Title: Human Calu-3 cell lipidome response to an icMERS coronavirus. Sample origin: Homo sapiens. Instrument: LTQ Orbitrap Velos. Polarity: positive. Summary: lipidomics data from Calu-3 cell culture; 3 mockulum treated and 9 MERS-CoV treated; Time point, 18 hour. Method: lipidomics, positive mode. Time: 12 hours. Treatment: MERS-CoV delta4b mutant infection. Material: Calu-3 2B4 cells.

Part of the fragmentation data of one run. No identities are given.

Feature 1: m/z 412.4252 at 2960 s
[
95.0598:84
100.0967:74
106.1041:73
109.1475:86
132.9584:88
137.0383:83
163.1344:75
171.1397:92
203.8813:73
218.0668:245
276.1708:83
285.3045:77
294.2621:71
301.2970:999
325.3532:79
352.3797:658
355.4009:91
356.4233:75
369.4275:71
370.3224:134
377.4167:263
378.4561:121
380.4149:82
396.3979:108
]

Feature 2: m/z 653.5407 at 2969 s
[
142.9818:99
157.0934:117
159.0330:143
161.2095:145
169.1076:126
171.0331:142
173.0542:127
181.1006:121
183.1174:114
184.1392:124
185.1202:162
187.1726:95
195.1395:97
199.0966:128
201.1400:138
207.1650:92
213.1938:130
223.1467:118
241.2178:98
251.1790:111
255.1840:89
265.2887:237
295.3089:87
326.3951:87
339.3995:131
341.3174:540
342.3244:999
343.3183:419
368.3274:150
369.3608:128
371.3759:247
397.3537:94
595.5905:147
597.4798:332
635.6481:500
636.4882:111
]

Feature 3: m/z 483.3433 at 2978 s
[
171.1000:28
216.1544:47
225.2463:132
226.2546:145
244.2966:53
253.2918:433
254.2965:674
255.2681:136
271.3055:141
272.2886:172
273.3365:21
282.3294:164
283.3157:67
329.2083:199
343.2416:165
423.3524:42
424.2505:23
441.4220:28
464.5415:307
465.5369:999
466.4893:82
474.8022:33
]

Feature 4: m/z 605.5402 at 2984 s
[
135.0491:124
136.0256:42
137.0687:37
149.0456:80
151.0238:66
163.0438:76
165.1795:51
177.1757:35
191.1914:38
195.0186:46
239.1633:38
247.1590:197
248.1845:177
249.2113:41
265.2016:999
266.2005:843
267.2148:222
291.2135:62
292.2788:75
321.3111:195
322.3214:228
323.2615:65
347.3344:60
348.3549:63
512.6617:42
529.4514:47
530.6284:219
531.6313:232
545.4883:85
547.5240:49
548.5681:48
549.4459:139
569.4540:41
586.5745:76
587.6040:362
588.5903:106
]

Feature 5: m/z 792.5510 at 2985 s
[
183.9727:999
198.8734:135
385.3755:47
482.4980:26
537.3815:46
606.6929:23
607.6707:72
639.5071:33
647.5632:222
651.6735:74
719.4095:32
734.7404:26
746.6438:60
773.6887:26
774.6266:83
775.6161:36
]

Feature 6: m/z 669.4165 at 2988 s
[
226.0823:30
237.0484:23
250.2436:106
251.2553:24
283.3479:46
311.1450:40
319.3054:23
342.3062:22
371.2137:27
403.1921:53
418.1759:24
468.4690:47
477.5833:26
486.5070:21
488.4885:124
489.5611:169
491.1825:60
497.4456:53
506.5793:71
507.6047:64
517.6536:21
544.6367:22
545.5338:45
551.4117:32
568.6283:22
579.4996:33
581.8016:40
591.6193:21
599.7866:21
607.5100:40
609.9761:40
611.4202:999
634.7501:22
650.7531:81
651.6395:289
653.1401:44
]

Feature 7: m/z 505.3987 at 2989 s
[
109.1003:999
112.8783:564
204.2005:657
222.8824:696
244.2196:558
244.2323:557
331.1306:763
360.1628:640
377.7296:742
387.0864:954
433.3708:971
]

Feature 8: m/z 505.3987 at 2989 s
[
137.1050:26
217.0412:21
227.2162:20
235.1252:23
241.2966:28
249.2020:58
250.2138:21
267.2368:28
277.3291:38
291.2629:21
305.3680:24
365.7416:27
409.7004:29
417.3226:49
430.5258:25
431.4726:39
433.4821:165
434.3754:21
445.5348:109
446.2737:26
447.4887:75
459.4641:57
469.5029:46
473.7603:30
475.7134:47
486.7225:142
487.5135:999
488.5119:330
496.7347:83
497.5663:34
]

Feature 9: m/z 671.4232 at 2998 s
[
234.2231:73
250.2816:76
251.3161:129
252.3120:102
365.3455:160
367.3194:86
375.2389:74
381.3467:56
440.4004:77
453.4375:66
489.5753:85
490.6615:361
491.5180:89
502.5474:96
508.6135:141
509.4961:84
557.6147:58
572.5475:59
573.6276:82
583.6588:300
589.7007:60
611.5348:341
612.5226:846
613.5776:916
614.6271:517
615.7410:342
616.5657:90
626.6546:89
629.5543:99
634.6871:172
635.6641:125
641.5538:82
652.6861:310
653.5972:999
654.5955:336
664.9202:103
]

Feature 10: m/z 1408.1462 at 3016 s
[
685.6676:28
686.6877:30
703.7506:838
704.6545:999
705.6064:214
717.6750:33
718.6877:37
886.7408:470
887.6924:705
888.6429:193
]

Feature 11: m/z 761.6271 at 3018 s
[
183.9999:999
185.0954:127
523.5038:53
576.5902:158
620.6361:31
664.6884:20
701.6552:28
702.5320:35
703.6824:127
725.5602:24
743.8273:54
745.0579:44
]

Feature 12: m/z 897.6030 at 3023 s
[
313.1252:35
429.4376:27
477.4297:44
585.6394:26
611.7592:32
615.5893:33
628.6250:31
637.6876:183
638.5703:52
667.6254:58
690.8016:78
692.5157:31
703.6186:999
704.4240:26
712.7209:189
713.4934:45
715.7219:27
750.0069:59
753.8417:33
767.6408:64
780.6133:44
795.8481:27
808.6954:28
813.5304:47
820.8880:32
821.9507:66
831.8358:26
835.6992:48
838.0007:26
839.5869:100
853.7014:29
868.0171:26
878.8552:128
879.8110:335
880.6025:110
883.3560:59
]

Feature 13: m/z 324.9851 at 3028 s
[
83.0648:28
94.9194:24
123.0899:57
125.0699:55
127.1664:32
139.1778:70
145.0139:33
153.0785:30
169.0660:81
173.0795:27
183.8214:35
186.8687:29
193.1282:44
212.1674:56
213.2646:65
222.0431:26
233.2174:97
237.1497:84
241.2585:65
254.2895:50
255.3218:38
264.2225:54
265.1224:162
266.0969:138
267.2907:133
268.2522:89
269.2554:138
271.2489:417
279.2585:138
282.2519:40
283.2841:214
288.2014:56
289.2574:192
306.3098:545
307.3221:999
308.2534:92
]

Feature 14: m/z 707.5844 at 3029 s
[
183.9872:999
184.9991:258
185.9991:212
187.0478:50
688.6869:32
689.6638:60
]

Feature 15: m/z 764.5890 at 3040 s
[
183.9571:91
577.5453:39
578.5670:50
579.5705:246
623.5544:118
706.5776:999
]

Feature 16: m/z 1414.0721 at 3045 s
[
706.7549:891
707.5857:999
708.4972:224
720.6953:124
721.6638:148
722.6484:32
889.6699:46
890.6957:64
1354.1200:39
]

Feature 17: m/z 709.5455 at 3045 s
[
125.0001:29
184.0736:999
185.0772:332
186.0780:249
187.0814:26
]

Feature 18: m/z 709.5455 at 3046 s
[
184.0402:999
185.0122:339
186.0103:168
]

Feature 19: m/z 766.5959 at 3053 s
[
184.0195:79
341.3172:45
583.5641:205
625.0033:40
625.6344:341
668.6581:39
707.5925:999
708.6379:571
748.7360:34
749.7215:28
]

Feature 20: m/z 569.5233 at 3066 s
[
128.9994:564
133.0842:482
156.7993:589
160.0683:431
213.0018:539
253.9929:491
270.9594:999
282.9666:452
312.2943:509
386.4680:535
439.3515:555
452.2748:450
461.4475:569
496.2296:495
]

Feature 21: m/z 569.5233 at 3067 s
[
203.1965:51
250.9141:63
257.1456:52
259.2014:53
273.3272:52
314.3646:65
317.7605:52
324.3786:66
352.9129:75
365.3704:47
427.8992:74
429.2050:176
437.4053:61
446.4118:45
447.3698:67
451.6837:50
457.4274:83
467.4047:52
478.9141:59
487.5094:67
493.3590:83
498.4376:50
506.5203:171
508.6633:75
509.4673:134
510.6107:65
511.4523:495
512.5027:63
513.3570:189
523.4994:115
525.4926:50
533.5712:176
550.4877:376
551.6090:999
552.5423:229
560.5242:49
]

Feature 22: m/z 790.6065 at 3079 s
[
184.0060:210
603.6450:98
604.6430:143
605.6460:817
649.5956:74
692.5819:45
731.6787:50
732.6514:999
772.7364:60
]

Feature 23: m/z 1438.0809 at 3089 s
[
706.6479:897
720.6671:127
732.6704:999
733.6610:32
746.7297:128
889.6534:54
915.7238:63
1379.1410:55
]

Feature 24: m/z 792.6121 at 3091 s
[
146.9819:56
184.0736:999
185.0775:127
186.0780:44
587.5048:22
609.4866:102
651.5265:59
733.4779:61
]

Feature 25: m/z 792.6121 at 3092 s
[
184.0486:145
185.0591:20
605.7162:29
607.6329:76
609.6037:76
651.6175:185
732.9450:26
733.6171:366
734.6636:999
774.7567:53
]

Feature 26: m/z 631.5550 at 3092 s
[
131.0094:77
132.9845:76
134.9927:77
145.0003:158
147.0884:87
159.0246:90
161.0528:124
163.0688:213
164.0605:110
173.0465:104
175.0533:134
176.0795:74
177.0914:75
187.1031:124
189.0942:122
190.1223:91
201.1562:114
202.1105:91
203.1208:93
249.1756:72
267.2191:238
268.2281:195
271.2330:181
272.2290:179
289.2113:276
290.1989:286
327.2876:82
328.2737:90
341.3175:111
342.2881:164
345.3073:737
346.2953:999
347.3451:160
538.5319:85
556.5735:239
574.5720:100
]

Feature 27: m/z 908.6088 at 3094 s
[
283.0614:48
325.2634:31
359.3123:93
364.3138:240
375.3216:35
547.5724:87
548.5604:52
581.6407:93
584.6829:32
586.6821:22
629.7000:45
649.6262:152
704.6636:36
720.5424:44
721.8565:77
722.6901:999
723.7026:75
738.7054:45
890.7399:96
]

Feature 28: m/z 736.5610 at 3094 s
[
125.0000:31
184.0737:999
185.0773:435
186.0781:480
187.0815:110
]

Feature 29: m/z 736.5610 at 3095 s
[
184.0004:999
184.9973:511
186.0019:505
186.9977:150
187.9964:29
677.6211:44
]

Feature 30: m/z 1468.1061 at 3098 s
[
98.9841:23
125.0000:62
184.0735:999
185.0772:206
186.0779:109
]

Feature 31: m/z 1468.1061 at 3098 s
[
732.7017:244
733.6855:649
734.6733:999
735.6968:693
736.6908:257
746.7804:43
747.6821:82
748.6902:117
749.7738:116
750.6685:25
917.8713:68
918.8107:46
1409.2546:79
]

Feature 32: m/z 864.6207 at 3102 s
[
540.6383:95
653.6644:307
679.7004:232
732.7321:28
733.7249:98
763.7125:79
806.6828:999
846.0040:32
846.8395:75
]

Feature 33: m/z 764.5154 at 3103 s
[
91.0541:21
95.0855:34
109.1013:24
119.0857:21
121.1014:29
125.0001:35
131.0858:24
135.1171:22
184.0736:999
265.2531:25
328.2642:21
339.2902:163
476.3147:34
478.3305:21
623.5048:156
]

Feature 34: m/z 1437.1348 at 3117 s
[
704.7727:28
705.6459:627
719.6539:36
732.5887:999
733.5515:30
746.6245:95
915.6143:919
916.6532:31
]

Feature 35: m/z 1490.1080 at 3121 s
[
727.6199:21
732.6486:952
733.6392:746
746.6642:125
747.6779:127
758.6721:999
759.6423:892
760.2504:24
772.6560:137
773.6542:125
915.7159:48
916.7651:44
941.7142:52
942.6910:53
1432.1986:101
]

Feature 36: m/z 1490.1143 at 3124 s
[
732.6404:938
746.6621:134
758.0585:55
758.6665:999
772.6512:137
915.6542:55
941.8163:55
1431.1085:57
]

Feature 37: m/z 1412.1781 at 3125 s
[
705.7582:869
706.7108:999
707.6794:240
719.7067:29
720.7311:42
888.7549:366
889.7535:562
890.7363:171
]

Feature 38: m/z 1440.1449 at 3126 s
[
98.9841:40
125.0001:121
184.0737:999
185.0773:154
186.0781:41
]

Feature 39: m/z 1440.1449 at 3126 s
[
705.7177:345
706.7064:741
707.7102:506
708.6843:111
719.7168:20
720.7143:50
721.7817:40
732.6938:620
733.6772:999
734.6756:767
735.6720:138
746.7055:61
747.6971:100
748.6919:65
836.8694:21
889.7172:27
890.8309:33
915.7305:296
916.7705:811
917.7518:819
918.7476:194
]

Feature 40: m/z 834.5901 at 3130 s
[
183.9652:999
184.9455:221
185.9547:71
207.8892:28
627.6770:34
649.5778:139
747.5040:53
]
